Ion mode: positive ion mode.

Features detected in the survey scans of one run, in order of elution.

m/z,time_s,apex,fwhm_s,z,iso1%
913.691,227,9.2e3,3,-,-
768.237,227,8.9e3,2,-,-
768.579,227,5.6e3,3,-,-
921.480,227,4.7e3,3,-,-
154.992,227,3.6e3,5,-,-
658.778,227,3.3e3,3,-,-
658.490,227,3.2e3,3,-,-
767.900,227,3.0e3,2,-,-
747.614,227,2.6e3,2,-,-
780.543,227,4.0e3,4,-,-
385.148,228,1.1e4,2,1,16
766.698,228,3.9e3,2,3,134
401.113,228,2.9e3,1,-,-
236.070,228,2.6e3,8,-,-
787.601,228,4.2e3,3,-,-
256.954,228,3.8e3,7,-,-
236.073,228,2.6e3,4,-,-
818.731,229,3.5e3,3,3,121
278.024,229,3.0e3,4,-,-
810.614,229,2.9e3,2,-,-
204.174,229,5.6e3,2,-,-
806.567,229,3.1e3,8,1,65
218.974,229,4.1e3,24,-,-
440.259,229,3.3e3,9,-,-
412.775,229,3.0e3,7,-,-
844.251,230,8.4e3,3,-,-
844.451,230,7.1e3,2,-,-
844.050,230,7.0e3,2,-,-
844.654,230,4.0e3,2,-,-
843.854,230,2.9e3,2,-,-
851.636,230,2.7e3,2,-,-
171.992,230,2.7e3,14,-,-
315.177,230,4.8e3,4,-,-
282.903,230,4.0e3,22,-,-
733.020,230,3.7e3,3,3,112
398.762,230,7.6e3,23,-,-
115.960,230,3.9e3,27,-,-
785.052,230,2.6e3,2,-,-
785.377,231,3.1e3,3,-,-
782.563,231,4.8e3,12,-,-
389.252,231,3.9e3,3,-,-
412.780,231,3.2e3,4,-,-
759.572,231,8.4e3,20,-,-
411.769,231,3.6e3,15,2,50
219.896,232,3.3e3,1,-,-
754.520,232,3.2e3,3,-,-
302.927,232,2.7e3,8,-,-
278.027,233,3.0e3,10,-,-
399.769,234,6.1e3,13,-,-
399.262,234,3.5e3,21,-,-
780.548,235,5.6e3,9,1,71
478.327,235,4.0e3,25,-,-
822.611,235,2.7e3,2,-,-
782.566,235,7.6e3,4,-,-
400.270,235,2.9e3,14,-,-
950.175,235,2.9e3,3,-,-
154.990,235,2.9e3,51,-,-
784.582,236,9.6e3,23,-,-
819.201,236,3.5e3,2,-,-
785.703,236,3.3e3,3,-,-
942.236,237,6.1e3,5,-,-
808.579,237,5.2e3,10,-,-
115.959,237,3.4e3,3,-,-
848.435,237,2.8e3,3,-,-
780.550,237,6.8e3,10,-,-
399.768,237,5.2e3,10,-,-
273.951,237,3.5e3,3,-,-
942.370,238,6.2e3,3,-,-
787.600,238,4.9e3,8,-,-
783.572,238,4.5e3,8,-,-
785.584,238,8.1e3,14,-,-
890.836,238,5.4e3,2,-,-
806.566,238,4.4e3,6,1,62
786.597,239,9.7e3,28,-,-
658.789,239,3.7e3,3,-,-
831.745,239,3.6e3,4,-,-
272.936,239,7.4e3,3,-,-
427.259,239,7.3e3,5,-,-
831.451,239,4.5e3,3,-,-
441.272,239,1.1e4,2,1,26
781.555,239,3.1e3,4,-,-
782.565,240,8.1e3,11,-,-
316.055,241,1.7e4,1,-,-
188.918,241,1.1e4,1,-,-
280.098,241,9.6e3,2,-,-
231.907,241,9.2e3,4,-,-
273.956,241,7.3e3,2,-,-
216.951,241,2.9e3,54,-,-
272.933,241,6.6e3,3,-,-
177.954,241,4.3e3,4,-,-
126.991,241,3.9e3,14,-,-
809.571,241,3.0e3,8,-,-
255.945,242,1.1e4,18,-,-
883.723,242,2.7e3,3,-,-
414.335,243,8.6e3,2,-,-
115.963,243,3.3e3,7,-,-
282.903,243,3.0e3,2,-,-
457.269,243,8.8e3,2,-,-
255.010,243,3.2e3,6,-,-
412.777,243,3.4e3,21,-,-
